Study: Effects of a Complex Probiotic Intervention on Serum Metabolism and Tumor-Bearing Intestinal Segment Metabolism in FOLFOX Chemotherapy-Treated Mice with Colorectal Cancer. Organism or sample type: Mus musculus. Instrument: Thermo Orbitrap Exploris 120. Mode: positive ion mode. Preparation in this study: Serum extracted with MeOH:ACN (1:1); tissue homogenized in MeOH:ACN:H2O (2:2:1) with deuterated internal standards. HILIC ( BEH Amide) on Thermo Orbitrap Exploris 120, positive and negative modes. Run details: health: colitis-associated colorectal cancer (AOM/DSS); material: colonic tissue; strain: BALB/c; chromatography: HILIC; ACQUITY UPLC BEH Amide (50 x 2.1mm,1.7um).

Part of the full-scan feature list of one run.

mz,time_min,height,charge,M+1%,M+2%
832.575,2.81,3.0e5,1,65,-
505.057,2.81,2.8e5,-,-,-
950.602,2.81,2.8e5,-,-,-
203.150,2.81,2.6e5,-,-,-
895.082,2.81,2.2e5,-,-,-
949.600,2.81,2.1e5,-,-,-
541.017,2.81,2.0e5,-,-,-
85.076,2.81,1.8e5,-,-,-
258.110,2.81,1.6e5,-,-,-
88.039,2.81,1.5e5,-,-,-
639.064,2.81,1.3e5,-,-,-
226.091,2.81,1.2e5,-,-,-
273.019,2.81,1.1e5,-,-,-
709.059,2.81,1.1e5,-,-,-
159.162,2.81,1.1e5,-,-,-
108.011,2.82,1.0e6,-,-,-
246.144,2.82,9.3e5,-,-,-
127.019,2.82,4.9e5,-,-,-
190.082,2.82,4.4e5,-,-,-
763.079,2.82,4.0e5,1,31,-
630.073,2.82,3.5e5,-,-,-
771.066,2.82,2.4e5,-,-,-
825.087,2.82,2.0e5,-,-,-
887.596,2.82,1.9e5,2,169,-
271.007,2.82,1.9e5,-,-,-
300.191,2.82,1.9e5,-,-,-
306.994,2.82,1.6e5,-,-,-
168.043,2.83,6.9e5,-,-,-
207.080,2.83,3.7e5,-,-,-
395.525,2.83,3.6e5,-,-,-
175.053,2.83,3.6e5,-,-,-
708.560,2.83,3.3e5,-,-,-
914.061,2.83,3.0e5,-,-,-
324.528,2.83,1.9e5,-,-,-
906.073,2.83,1.9e5,-,-,-
170.059,2.83,1.8e5,-,-,-
763.579,2.83,1.6e5,2,79,-
968.580,2.83,1.4e5,-,-,-
398.020,2.84,1.9e6,1,26,25
773.076,2.84,1.7e6,1,23,35
127.123,2.84,1.4e6,1,10,-
648.057,2.84,1.2e6,1,34,34
539.020,2.84,9.2e5,1,14,-
274.165,2.84,8.9e5,-,-,-
160.097,2.84,6.7e5,-,-,-
664.030,2.84,5.9e5,1,30,26
789.047,2.84,5.4e5,1,24,29
898.082,2.84,4.0e5,1,61,48
710.564,2.84,3.4e5,1,60,-
656.043,2.84,3.1e5,1,60,-
585.549,2.84,3.0e5,2,45,-
291.016,2.84,3.0e5,-,-,-
152.070,2.84,3.0e5,-,-,-
718.551,2.84,2.9e5,2,48,-
524.036,2.84,2.6e5,-,-,-
719.550,2.84,2.5e5,-,-,-
782.056,2.84,2.5e5,-,-,-
586.549,2.84,2.5e5,-,-,-
513.049,2.84,2.4e5,-,-,-
191.015,2.84,2.4e5,-,-,-
304.198,2.84,2.1e5,-,-,-
223.006,2.84,2.0e5,-,-,-
594.533,2.84,1.9e5,-,-,-
648.556,2.84,1.9e5,-,-,-
142.086,2.84,1.8e5,-,-,-
148.060,2.84,1.8e5,-,-,-
907.070,2.84,1.8e5,-,-,-
406.009,2.84,1.6e5,-,-,-
781.558,2.84,1.2e5,-,-,-
594.035,2.84,1.0e5,-,-,-
230.044,2.85,1.5e6,1,15,-
523.047,2.85,1.5e6,1,6,-
74.096,2.85,1.4e6,-,-,-
314.032,2.85,1.4e6,1,17,-
246.022,2.85,1.3e6,1,7,6
330.010,2.85,1.2e6,1,9,9
102.037,2.85,9.1e5,-,-,-
84.081,2.85,9.1e5,-,-,-
314.136,2.85,4.5e5,-,-,-
189.179,2.85,4.0e5,-,-,-
593.535,2.85,3.0e5,-,-,-
525.033,2.85,3.0e5,-,-,-
468.516,2.85,2.2e5,-,-,-
129.139,2.85,2.0e5,-,-,-
531.024,2.85,1.9e5,-,-,-
190.018,2.85,1.9e5,-,-,-
343.502,2.85,1.4e5,-,-,-
460.527,2.85,1.2e5,-,-,-
115.123,2.85,1.1e5,-,-,-
204.995,2.87,1.9e6,1,5,4
189.018,2.87,1.8e6,-,-,-
398.033,2.87,1.4e6,1,7,10
273.006,2.87,7.8e5,-,-,-
288.983,2.87,7.5e5,-,-,-
618.144,2.87,3.6e5,-,-,-
686.009,2.87,1.9e5,-,-,-
811.024,2.87,1.9e5,-,-,-
795.052,2.87,1.9e5,-,-,-
202.108,2.87,1.5e5,-,-,-
92.016,2.87,1.4e5,-,-,-
115.086,2.87,1.2e5,-,-,-
215.223,2.87,1.1e5,-,-,-
104.071,2.88,1.9e6,-,-,-
493.130,2.88,9.0e5,-,-,-
171.149,2.88,8.6e5,-,-,-
243.101,2.88,8.3e5,-,-,-
274.274,2.88,3.6e5,-,-,-
143.118,2.88,2.1e5,-,-,-
670.034,2.88,1.9e5,-,-,-
435.988,2.88,1.6e5,-,-,-
560.984,2.88,1.2e5,-,-,-
119.084,2.88,1.1e5,-,-,-
269.161,2.89,1.3e6,1,14,-
265.070,2.89,5.7e5,1,17,22
420.001,2.89,3.5e5,-,-,-
435.976,2.89,3.0e5,-,-,-
420.015,2.89,2.9e5,-,-,-
294.988,2.89,2.7e5,-,-,-
200.077,2.89,2.5e5,-,-,-
129.102,2.89,2.4e5,-,-,-
390.085,2.89,2.3e5,-,-,-
295.000,2.89,2.0e5,-,-,-
219.097,2.89,1.8e5,-,-,-
179.118,2.89,1.8e5,-,-,-
241.103,2.89,1.7e5,-,-,-
168.065,2.89,1.3e5,-,-,-
561.000,2.89,1.2e5,-,-,-
451.953,2.89,1.1e5,-,-,-
83.060,2.90,1.8e6,-,-,-
310.965,2.90,4.8e5,-,-,-
200.175,2.90,2.5e5,-,-,-
326.939,2.90,2.0e5,-,-,-
287.052,2.90,2.0e5,-,-,-
457.958,2.90,1.7e5,-,-,-
158.996,2.90,1.4e5,-,-,-
371.265,2.90,1.2e5,-,-,-
441.982,2.90,1.2e5,-,-,-
158.154,2.90,1.2e5,-,-,-
169.986,2.91,1.0e6,-,-,-
274.187,2.91,8.8e5,1,12,-
185.960,2.91,6.5e5,-,-,-
245.972,2.91,3.5e5,-,-,-
332.956,2.91,2.0e5,-,-,-
222.059,2.91,1.8e5,-,-,-
272.160,2.91,1.8e5,-,-,-
232.154,2.91,1.7e5,-,-,-
143.995,2.91,1.5e5,-,-,-
111.091,2.91,1.5e5,-,-,-
316.982,2.91,1.5e5,-,-,-
223.031,2.91,1.5e5,-,-,-
186.043,2.91,1.4e5,-,-,-
185.021,2.91,1.3e5,-,-,-
129.113,2.91,1.1e5,-,-,-
119.118,2.92,1.7e6,1,7,-
106.086,2.92,7.2e5,-,-,-
97.076,2.92,5.4e5,-,-,-
182.081,2.92,4.8e5,-,-,-
162.112,2.92,4.8e5,-,-,-
98.071,2.92,4.1e5,-,-,-
180.978,2.92,4.0e5,-,-,-
229.994,2.92,3.7e5,-,-,-
164.109,2.92,3.4e5,-,-,-
316.186,2.92,3.3e5,-,-,-
101.107,2.92,2.5e5,-,-,-
104.103,2.92,2.4e5,-,-,-
206.027,2.92,1.6e5,-,-,-
87.066,2.92,1.5e5,-,-,-
144.982,2.92,1.5e5,-,-,-
165.001,2.92,1.3e5,-,-,-
155.129,2.92,1.2e5,-,-,-
196.952,2.92,1.1e5,-,-,-
97.991,2.92,1.0e5,-,-,-
304.996,2.92,1.0e5,-,-,-
184.003,2.93,5.3e5,-,-,-
141.066,2.93,4.8e5,-,-,-
168.025,2.93,4.4e5,-,-,-
180.101,2.93,2.1e5,-,-,-
311.997,2.93,1.4e5,-,-,-
289.973,2.93,1.3e5,-,-,-
185.046,2.93,1.3e5,-,-,-
276.180,2.94,1.3e6,-,-,-
318.191,2.94,6.9e5,-,-,-
309.138,2.94,3.6e5,-,-,-
161.128,2.96,2.9e5,-,-,-
170.129,2.96,1.9e5,-,-,-
139.018,2.96,1.3e5,-,-,-
226.105,2.97,1.8e6,-,-,-
214.039,2.97,1.7e6,-,-,-
85.030,2.97,1.6e6,-,-,-
130.086,2.97,1.5e6,-,-,-
198.061,2.97,1.5e6,-,-,-
145.049,2.97,1.3e6,-,-,-
85.028,2.97,1.1e6,-,-,-
239.087,2.97,1.0e6,-,-,-
144.102,2.97,8.5e5,-,-,-
255.065,2.97,7.8e5,-,-,-
220.043,2.97,6.8e5,-,-,-
216.072,2.97,6.0e5,-,-,-
100.113,2.97,5.4e5,-,-,-
313.058,2.97,4.0e5,-,-,-
